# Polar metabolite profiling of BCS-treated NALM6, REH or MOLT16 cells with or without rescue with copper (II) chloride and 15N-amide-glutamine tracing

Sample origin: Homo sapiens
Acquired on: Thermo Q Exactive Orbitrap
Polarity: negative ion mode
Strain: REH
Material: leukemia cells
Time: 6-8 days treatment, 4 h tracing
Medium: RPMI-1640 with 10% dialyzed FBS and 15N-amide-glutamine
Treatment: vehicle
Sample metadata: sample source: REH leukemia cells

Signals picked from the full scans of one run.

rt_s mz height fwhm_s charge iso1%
9 112.990 1.7e5 6 - -
15 179.059 2.6e5 9 - -
17 172.959 1.1e6 9 - -
17 154.949 6.7e5 8 - -
17 232.926 5.1e5 3 - -
20 232.926 4.2e5 3 - -
29 131.038 2.1e5 9 - -
50 109.042 2.1e6 20 1 5
50 172.959 1.6e6 9 - -
50 132.058 9.3e5 17 1 7
50 136.053 9.0e5 17 1 6
50 148.053 8.6e5 17 1 7
50 122.038 7.9e5 17 1 6
50 121.054 7.6e5 8 - -
50 134.038 7.5e5 17 - -
50 91.030 7.1e5 59 - -
50 107.038 7.1e5 12 - -
50 232.926 6.6e5 3 - -
50 163.064 6.6e5 17 - -
50 95.025 6.2e5 17 - -
50 82.041 5.7e5 20 - -
50 125.037 5.7e5 9 - -
50 154.949 5.6e5 11 - -
50 110.038 5.1e5 14 - -
50 145.054 5.0e5 17 - -
50 133.054 4.7e5 17 - -
50 150.069 4.5e5 17 - -
50 152.048 3.8e5 9 - -
50 175.064 3.7e5 17 - -
50 179.059 3.6e5 9 - -
50 140.048 3.4e5 9 - -
50 107.026 3.3e5 17 - -
50 162.069 3.3e5 17 - -
50 138.032 3.2e5 9 - -
50 166.064 3.2e5 9 - -
50 149.048 3.2e5 9 - -
50 138.069 3.1e5 9 - -
50 108.022 3.1e5 17 - -
50 131.038 3.0e5 21 - -
50 150.032 2.9e5 17 - -
